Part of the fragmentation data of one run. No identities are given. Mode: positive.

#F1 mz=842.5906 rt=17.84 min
457.9796, int 0.09
446.4273, int 0.06
324.2126, int 0.07
211.9569, int 0.10
211.9404, int 0.20
211.9320, int 0.20
211.9238, int 0.19
211.9154, int 0.30
211.9059, int 1.00
211.8918, int 0.77
116.9138, int 0.06
77.9313, int 0.06

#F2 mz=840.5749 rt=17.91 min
781.5142, int 0.07
712.3444, int 0.24
644.7653, int 0.22
626.7554, int 0.06
546.7879, int 1.00
528.7779, int 0.21
497.3808, int 0.06
493.7874, int 0.06
458.9433, int 0.06
405.8357, int 0.06
396.3889, int 0.06
351.1549, int 0.06
314.1236, int 0.06
286.8419, int 0.06
229.7918, int 0.05
219.2178, int 0.06
184.0735, int 0.64
156.8765, int 0.06

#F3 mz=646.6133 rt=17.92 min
570.8424, int 0.05
462.3419, int 0.06
380.8247, int 0.04
377.3221, int 0.05
211.9516, int 0.08
211.9433, int 0.15
211.9350, int 0.22
211.9265, int 0.17
211.9174, int 0.27
211.9087, int 0.41
211.8949, int 1.00
209.7733, int 0.04
160.1855, int 0.04
77.8955, int 0.04
74.0615, int 0.04

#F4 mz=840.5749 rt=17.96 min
715.8901, int 0.05
712.2688, int 0.09
644.7651, int 0.26
626.7551, int 0.06
608.7426, int 0.06
546.7880, int 1.00
528.7788, int 0.22
436.9429, int 0.04
304.2621, int 0.05
278.8436, int 0.04
184.0735, int 0.44
87.9907, int 0.04

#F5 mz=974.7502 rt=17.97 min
866.1206, int 0.04
789.9235, int 0.04
523.9996, int 0.04
363.1224, int 0.04
329.8733, int 0.04
222.8127, int 0.04
211.9573, int 0.06
211.9485, int 0.15
211.9399, int 0.20
211.9312, int 0.20
211.9219, int 0.20
211.9123, int 0.15
211.8988, int 1.00
115.9371, int 0.03
98.9953, int 0.04
92.0264, int 0.04
87.8813, int 0.05
73.9988, int 0.04

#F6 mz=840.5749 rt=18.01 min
712.9694, int 0.11
644.7647, int 0.22
626.7535, int 0.13
546.7881, int 1.00
528.7787, int 0.21
507.4038, int 0.04
185.0773, int 0.03
184.0733, int 0.39

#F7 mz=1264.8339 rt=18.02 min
1231.0154, int 0.04
1065.0698, int 0.03
771.3059, int 0.04
714.4565, int 0.03
713.2784, int 0.05
676.1882, int 0.04
628.9789, int 0.04
578.8193, int 0.11
505.4246, int 0.95
491.4095, int 1.00
480.8415, int 0.26
391.8669, int 0.03
282.2720, int 0.03
192.1970, int 0.03
128.8553, int 0.03

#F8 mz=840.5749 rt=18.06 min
712.7823, int 0.05
644.7631, int 0.24
626.7557, int 0.05
546.7886, int 1.00
528.7791, int 0.18
185.0769, int 0.03
184.0735, int 0.37

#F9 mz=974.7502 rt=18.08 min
712.1364, int 0.09
695.4618, int 0.62
667.4308, int 0.24
597.4852, int 0.46
575.5035, int 0.13
569.4542, int 0.17
428.2532, int 0.44
400.2225, int 1.00
120.9664, int 0.05

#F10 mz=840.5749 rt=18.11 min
796.7408, int 0.03
711.8275, int 0.10
644.7650, int 0.23
626.7541, int 0.11
608.7430, int 0.06
546.7888, int 1.00
528.7771, int 0.19
442.4138, int 0.03
415.0080, int 0.03
306.8014, int 0.03
184.0734, int 0.33

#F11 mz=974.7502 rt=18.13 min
695.4619, int 0.69
667.4304, int 0.23
597.4851, int 0.44
575.5030, int 0.14
569.4539, int 0.16
547.4704, int 0.05
428.2534, int 0.38
400.2222, int 1.00
120.9663, int 0.08

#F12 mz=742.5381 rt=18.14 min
712.9257, int 0.11
608.7452, int 0.04
546.7884, int 1.00
528.7783, int 0.68
510.7679, int 0.05
397.8174, int 0.03
380.3035, int 0.03
327.2690, int 0.04
81.0704, int 0.04
69.0705, int 0.03

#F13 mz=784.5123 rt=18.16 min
694.1929, int 0.07
664.6851, int 0.07
632.9344, int 0.07
586.9088, int 0.07
414.0017, int 0.07
211.9616, int 0.09
211.9481, int 0.58
211.9372, int 1.00
211.9252, int 0.43
211.9058, int 0.82
211.8862, int 0.31
207.9987, int 0.35
191.9773, int 0.07
184.0733, int 0.12
171.1915, int 0.07
122.0396, int 0.07
94.0843, int 0.07
78.8867, int 0.07

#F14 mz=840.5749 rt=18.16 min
712.6019, int 0.11
644.7650, int 0.30
626.7514, int 0.11
546.7886, int 1.00
528.7783, int 0.15
355.8074, int 0.03
184.0733, int 0.31

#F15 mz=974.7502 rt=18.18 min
695.4617, int 0.64
667.4304, int 0.22
597.4852, int 0.44
575.5030, int 0.14
569.4540, int 0.17
547.4740, int 0.05
428.2533, int 0.36
400.2220, int 1.00
211.9440, int 0.06
211.9334, int 0.09
211.9208, int 0.04
211.9028, int 0.08
120.9663, int 0.07

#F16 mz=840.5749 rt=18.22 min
712.9539, int 0.06
644.7632, int 0.23
626.7524, int 0.11
608.7444, int 0.03
546.7883, int 1.00
528.7766, int 0.17
184.0734, int 0.17
67.9964, int 0.03

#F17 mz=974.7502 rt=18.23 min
712.7639, int 0.04
695.4616, int 0.64
667.4313, int 0.22
597.4851, int 0.41
575.5028, int 0.13
569.4530, int 0.13
547.4731, int 0.06
428.2531, int 0.36
400.2220, int 1.00
120.9663, int 0.08

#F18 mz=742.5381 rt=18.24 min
712.9537, int 0.05
712.8873, int 0.05
608.7436, int 0.05
546.7882, int 1.00
528.7773, int 0.64
510.7684, int 0.05
426.8304, int 0.03

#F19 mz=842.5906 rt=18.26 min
741.4427, int 0.05
728.9301, int 0.06
594.2040, int 0.05
560.0737, int 0.06
548.7974, int 0.07
546.7885, int 0.06
438.8724, int 0.05
242.1163, int 0.07
211.9469, int 0.43
211.9356, int 1.00
211.9230, int 0.32
211.9203, int 0.32
211.9012, int 0.44
211.8790, int 0.06
211.8602, int 0.06
188.0473, int 0.06
184.0735, int 0.07
129.8336, int 0.06

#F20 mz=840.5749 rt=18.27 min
712.8107, int 0.11
644.7652, int 0.28
626.7535, int 0.10
608.7430, int 0.04
546.7881, int 1.00
528.7774, int 0.22
184.0732, int 0.18

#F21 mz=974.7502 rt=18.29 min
791.3549, int 0.03
712.1296, int 0.10
712.0600, int 0.03
695.4612, int 0.65
667.4292, int 0.25
597.4854, int 0.45
575.5011, int 0.17
569.4542, int 0.15
428.2532, int 0.36
400.2222, int 1.00
120.9660, int 0.10
67.8903, int 0.03

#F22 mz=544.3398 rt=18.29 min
355.7677, int 0.04
284.0765, int 0.04
280.9818, int 0.05
221.1692, int 0.04
211.7635, int 1.00
211.7510, int 0.29
162.8992, int 0.04
133.8501, int 0.04
73.0286, int 0.04
63.9393, int 0.04
58.9254, int 0.04

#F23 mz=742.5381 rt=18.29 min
702.5162, int 0.03
626.7554, int 0.05
608.7446, int 0.04
546.7882, int 1.00
528.7773, int 0.63
211.9554, int 0.07
211.9429, int 0.51
211.9308, int 0.31
211.9042, int 0.19
211.8788, int 0.04
111.8802, int 0.03

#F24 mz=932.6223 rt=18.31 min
728.9697, int 0.06
723.1750, int 0.04
705.0417, int 0.05
638.7517, int 0.06
597.3175, int 0.05
540.7752, int 0.07
359.2301, int 0.05
211.9414, int 1.00
211.9294, int 0.53
211.9222, int 0.13
211.9049, int 0.30
211.8740, int 0.04
169.0742, int 0.05

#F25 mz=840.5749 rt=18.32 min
711.7111, int 0.04
711.6419, int 0.06
644.7639, int 0.22
626.7535, int 0.14
608.7429, int 0.04
546.7883, int 1.00
528.7777, int 0.24
184.0733, int 0.14

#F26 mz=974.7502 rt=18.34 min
713.2335, int 0.05
713.1702, int 0.10
695.4614, int 0.67
667.4293, int 0.20
597.4854, int 0.44
589.3333, int 0.04
575.5026, int 0.14
569.4543, int 0.08
428.2542, int 0.31
400.2220, int 1.00
400.1934, int 0.07
317.1662, int 0.04
308.3823, int 0.04
174.1627, int 0.04
120.9664, int 0.05
93.0853, int 0.04
68.0504, int 0.05
68.0185, int 0.03

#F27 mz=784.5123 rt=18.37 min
615.3818, int 0.06
586.2793, int 0.07
518.7793, int 0.06
469.3578, int 0.06
443.4702, int 0.06
395.7405, int 0.06
372.3351, int 0.06
279.1740, int 0.06
263.0160, int 0.06
211.9433, int 1.00
211.9308, int 0.87
211.9032, int 0.08
211.8958, int 0.13
207.9984, int 0.32
184.0732, int 0.07
179.8287, int 0.06
65.9168, int 0.06
65.8871, int 0.06

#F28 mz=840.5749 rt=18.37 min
712.5945, int 0.07
644.7642, int 0.22
626.7530, int 0.11
608.7433, int 0.04
546.7883, int 1.00
528.7783, int 0.21
184.0733, int 0.09

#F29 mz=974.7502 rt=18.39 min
712.6941, int 0.08
712.6270, int 0.06
695.4617, int 0.62
667.4310, int 0.14
643.3804, int 0.04
597.4851, int 0.40
575.5034, int 0.06
569.4538, int 0.07
483.8517, int 0.04
474.6931, int 0.04
428.2523, int 0.26
400.2222, int 1.00
335.7901, int 0.04
297.0586, int 0.04
164.0464, int 0.04
158.8688, int 0.04
125.8638, int 0.05
120.9663, int 0.05

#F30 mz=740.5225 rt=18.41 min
377.4046, int 0.04
369.3097, int 0.05
367.2596, int 0.05
363.8557, int 0.05
356.9759, int 0.05
211.9456, int 0.58
211.9332, int 1.00
211.9042, int 0.11
209.7896, int 0.05
77.0738, int 0.04
59.9156, int 0.05

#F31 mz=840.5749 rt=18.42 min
712.1158, int 0.05
644.7652, int 0.30
626.7552, int 0.15
608.7414, int 0.04
546.7883, int 1.00
528.7769, int 0.22
184.0733, int 0.09

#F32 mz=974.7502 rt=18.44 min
737.5652, int 0.05
712.5737, int 0.13
712.5119, int 0.07
695.4608, int 0.74
667.4303, int 0.21
613.0851, int 0.05
597.4846, int 0.49
575.5032, int 0.18
569.4551, int 0.19
549.4879, int 0.06
428.2536, int 0.37
400.2221, int 1.00
239.1388, int 0.06

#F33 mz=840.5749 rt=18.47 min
711.8416, int 0.09
644.7650, int 0.24
626.7530, int 0.14
608.7417, int 0.03
546.7882, int 1.00
528.7780, int 0.19
184.0732, int 0.11

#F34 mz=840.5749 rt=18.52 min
644.7660, int 0.25
626.7524, int 0.04
546.7883, int 1.00
528.7790, int 0.16
211.9411, int 0.38
211.9288, int 0.28
211.9050, int 0.11
184.0732, int 0.07

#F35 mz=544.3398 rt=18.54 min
211.9487, int 0.48
211.9366, int 1.00
211.9185, int 0.21
211.9125, int 0.21
211.8862, int 0.07
105.9480, int 0.05
78.1044, int 0.04
63.9099, int 0.05

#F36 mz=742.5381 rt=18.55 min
712.8828, int 0.08
546.7886, int 1.00
528.7775, int 0.65
510.7673, int 0.09

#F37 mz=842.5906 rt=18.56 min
509.4194, int 0.05
452.6812, int 0.05
424.8423, int 0.05
239.8352, int 0.05
211.9437, int 0.73
211.9314, int 1.00
211.9080, int 0.23
211.8994, int 0.10
184.0730, int 0.07
136.0602, int 0.05
109.8796, int 0.05
94.9945, int 0.05

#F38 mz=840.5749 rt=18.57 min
712.7800, int 0.10
644.7662, int 0.31
626.7522, int 0.11
608.7390, int 0.06
546.7888, int 1.00
528.7773, int 0.22
184.0725, int 0.03

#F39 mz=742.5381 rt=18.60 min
712.8938, int 0.10
608.7413, int 0.05
546.7881, int 1.00
528.7782, int 0.65
528.7358, int 0.04
510.7684, int 0.04

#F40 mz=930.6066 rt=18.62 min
467.6823, int 0.06
252.9244, int 0.05
242.9097, int 0.04
211.9492, int 0.36
211.9374, int 1.00
211.9254, int 0.25
211.9204, int 0.26
211.8999, int 0.38
211.8764, int 0.05
197.9597, int 0.04
178.1290, int 0.05
173.1255, int 0.04
123.0396, int 0.05
110.9738, int 0.05
102.9376, int 0.05
67.9151, int 0.04

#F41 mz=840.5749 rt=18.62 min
712.7635, int 0.12
644.7651, int 0.32
626.7551, int 0.15
608.7460, int 0.04
546.7883, int 1.00
528.7778, int 0.35
184.0737, int 0.05

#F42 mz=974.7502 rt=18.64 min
960.0462, int 0.06
947.3049, int 0.05
749.3361, int 0.05
695.4597, int 0.06
640.7164, int 0.05
638.2413, int 0.06
637.5392, int 0.06
632.1069, int 0.05
400.2233, int 0.17
232.9088, int 0.05
211.9448, int 0.54
211.9330, int 1.00
211.9164, int 0.30
211.8923, int 0.28
78.0622, int 0.05

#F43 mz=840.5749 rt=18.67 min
712.9724, int 0.06
712.9053, int 0.04
644.7649, int 0.25
626.7536, int 0.11
546.7879, int 1.00
528.7769, int 0.20

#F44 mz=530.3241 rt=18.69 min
495.4404, int 0.42
485.3463, int 0.18
385.4534, int 0.05
359.2061, int 0.34
313.2743, int 0.09
312.2308, int 0.05
291.2316, int 0.09
277.2123, int 0.05
265.0461, int 0.05
257.2111, int 0.18
211.9550, int 0.15
211.9427, int 1.00
211.9309, int 0.32
211.9231, int 0.26
211.8998, int 0.21
211.8702, int 0.05
89.0603, int 0.05
73.0290, int 0.06

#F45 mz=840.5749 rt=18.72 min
712.2047, int 0.03
712.1392, int 0.05
644.7649, int 0.27
626.7524, int 0.15
546.7884, int 1.00
528.7778, int 0.23
184.0737, int 0.03

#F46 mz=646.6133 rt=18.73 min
644.5265, int 0.05
521.0833, int 0.04
211.9394, int 1.00
211.9272, int 0.37
211.8949, int 0.23
74.9620, int 0.04

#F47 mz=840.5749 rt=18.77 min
712.0700, int 0.04
712.0050, int 0.04
644.7645, int 0.27
626.7536, int 0.12
608.7454, int 0.03
546.7888, int 1.00
528.7773, int 0.21

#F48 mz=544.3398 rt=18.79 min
257.0063, int 0.05
234.7552, int 0.06
211.7671, int 0.54
211.7543, int 1.00
126.8604, int 0.05
120.9069, int 0.05
84.9752, int 0.07
58.9771, int 0.05

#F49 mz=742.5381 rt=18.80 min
712.8848, int 0.10
608.7438, int 0.03
546.7881, int 1.00
528.7776, int 0.69
510.7680, int 0.05
469.3794, int 0.05
468.3743, int 0.03
426.8305, int 0.04

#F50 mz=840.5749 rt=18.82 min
712.1115, int 0.08
644.7635, int 0.28
626.7523, int 0.14
546.7886, int 1.00
528.7781, int 0.17

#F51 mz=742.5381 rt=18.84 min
626.7584, int 0.03
546.7883, int 1.00
528.7779, int 0.62
468.3761, int 0.04
211.9524, int 0.09
211.9395, int 0.49
211.9212, int 0.11
211.8920, int 0.04

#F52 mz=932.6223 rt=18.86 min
774.6600, int 0.06
669.2249, int 0.06
540.7781, int 0.13
305.0066, int 0.06
211.9421, int 1.00
211.9296, int 0.89
211.8966, int 0.12
184.0735, int 0.07
114.9769, int 0.05
74.9303, int 0.05
74.8916, int 0.05
65.9355, int 0.07

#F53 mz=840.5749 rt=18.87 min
711.8433, int 0.08
644.7655, int 0.29
626.7521, int 0.10
608.7449, int 0.04
546.7885, int 1.00
528.7772, int 0.20

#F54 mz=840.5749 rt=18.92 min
644.7637, int 0.21
626.7551, int 0.17
546.7883, int 1.00
528.7783, int 0.19
211.9406, int 0.43
211.9287, int 0.22
211.9202, int 0.09
211.9019, int 0.07
211.8911, int 0.09

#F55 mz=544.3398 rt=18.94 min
369.8904, int 0.04
333.1993, int 0.04
230.0030, int 0.04
229.9600, int 0.04
227.9498, int 0.04
211.9471, int 0.36
211.9349, int 1.00
211.9108, int 0.20
180.0553, int 0.04
71.0910, int 0.05
65.8877, int 0.05

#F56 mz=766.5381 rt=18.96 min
713.0298, int 0.07
577.5187, int 0.69
495.4042, int 0.27
493.3886, int 1.00
467.3731, int 0.76
465.3577, int 0.34

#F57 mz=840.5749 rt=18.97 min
712.7540, int 0.04
644.7634, int 0.26
626.7522, int 0.09
608.7447, int 0.07
546.7883, int 1.00
528.7783, int 0.21

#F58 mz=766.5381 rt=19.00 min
577.5191, int 0.70
495.4043, int 0.22
493.3886, int 1.00
467.3731, int 0.59
465.3575, int 0.30

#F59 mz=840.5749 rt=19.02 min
712.7874, int 0.08
644.7647, int 0.23
626.7541, int 0.11
546.7882, int 1.00
546.7406, int 0.04
528.7782, int 0.28

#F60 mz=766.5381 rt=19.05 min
577.5186, int 0.75
495.4044, int 0.25
493.3886, int 1.00
467.3732, int 0.64
465.3569, int 0.40
211.9440, int 0.35
211.9318, int 0.42
211.9096, int 0.12
211.9027, int 0.14

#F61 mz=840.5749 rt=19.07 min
644.7662, int 0.21
626.7545, int 0.11
608.7434, int 0.04
546.7884, int 1.00
546.7396, int 0.04
528.7777, int 0.22

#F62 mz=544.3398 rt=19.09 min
493.3071, int 0.06
227.8096, int 0.04
211.7635, int 1.00
211.7508, int 0.48
201.1654, int 0.05
119.0619, int 0.04
74.0802, int 0.05
73.9222, int 0.05
59.8919, int 0.04

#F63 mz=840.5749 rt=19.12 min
712.2115, int 0.07
644.7659, int 0.21
626.7545, int 0.11
608.7446, int 0.03
546.7886, int 1.00
528.7783, int 0.18

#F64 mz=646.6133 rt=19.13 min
361.2735, int 1.00
346.0437, int 0.03
288.8118, int 0.03
269.2265, int 0.07
268.2997, int 0.20
256.0222, int 0.04
245.0135, int 0.04
211.9428, int 0.42
211.9303, int 0.58
211.9012, int 0.14
203.1789, int 0.04
133.1013, int 0.05

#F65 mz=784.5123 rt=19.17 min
651.5818, int 0.05
550.1091, int 0.05
540.7160, int 0.05
474.9038, int 0.05
435.7914, int 0.05
211.9439, int 0.59
211.9313, int 1.00
211.8983, int 0.05
211.8913, int 0.05
207.9983, int 0.19
184.0730, int 0.06
179.1580, int 0.06
153.9612, int 0.05
144.8554, int 0.05
119.8601, int 0.05
115.0486, int 0.04
107.8587, int 0.05

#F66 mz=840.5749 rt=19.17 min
712.5986, int 0.07
644.7649, int 0.27
626.7531, int 0.09
546.7883, int 1.00
546.7397, int 0.03
528.7781, int 0.17

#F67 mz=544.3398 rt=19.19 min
508.5823, int 0.05
321.2130, int 0.05
304.8699, int 0.05
285.9949, int 0.05
211.7769, int 0.05
211.7676, int 0.36
211.7548, int 1.00
148.0842, int 0.04
139.9146, int 0.04
125.8957, int 0.04
98.0683, int 0.04
73.9816, int 0.05
73.9261, int 0.04
61.9076, int 0.04

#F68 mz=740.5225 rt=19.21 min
723.5769, int 0.09
578.0713, int 0.07
324.1570, int 0.05
316.1122, int 0.05
298.7642, int 0.04
278.7466, int 0.05
255.9176, int 0.05
211.9638, int 0.04
211.9418, int 1.00
211.9292, int 0.69
211.8906, int 0.07
159.1383, int 0.06
136.1576, int 0.06
116.9002, int 0.05

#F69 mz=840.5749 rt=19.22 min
712.6471, int 0.08
644.7646, int 0.27
626.7560, int 0.15
608.7427, int 0.04
546.7882, int 1.00
528.7778, int 0.20

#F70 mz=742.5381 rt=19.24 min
626.7524, int 0.04
608.7429, int 0.03
546.7883, int 1.00
528.7773, int 0.71
510.7668, int 0.09
211.9383, int 0.50
211.9136, int 0.03

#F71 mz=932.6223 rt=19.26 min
746.6736, int 0.06
638.7488, int 0.09
540.7774, int 0.13
477.7721, int 0.06
404.8508, int 0.06
259.9421, int 0.05
234.8353, int 0.06
211.9436, int 1.00
211.9313, int 0.87
211.9071, int 0.21
211.8962, int 0.27

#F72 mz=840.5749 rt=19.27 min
711.7948, int 0.08
644.7649, int 0.25
626.7548, int 0.11
546.7884, int 1.00
528.7779, int 0.22

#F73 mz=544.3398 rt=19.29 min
251.1692, int 0.06
211.7659, int 0.57
211.7530, int 1.00
129.8544, int 0.05
110.9151, int 0.06
91.0036, int 0.05
81.0643, int 0.05
80.0150, int 0.06

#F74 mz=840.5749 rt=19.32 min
644.7635, int 0.24
626.7540, int 0.13
546.7884, int 1.00
528.7770, int 0.17
524.8066, int 0.04
211.9463, int 0.14
211.9355, int 0.46
211.9078, int 0.09

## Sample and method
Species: Saccharomyces cerevisiae
Instrument: Q Exactive
Method: LC-MS PRM, Q Exactive HF, C18 reverse phase
Material: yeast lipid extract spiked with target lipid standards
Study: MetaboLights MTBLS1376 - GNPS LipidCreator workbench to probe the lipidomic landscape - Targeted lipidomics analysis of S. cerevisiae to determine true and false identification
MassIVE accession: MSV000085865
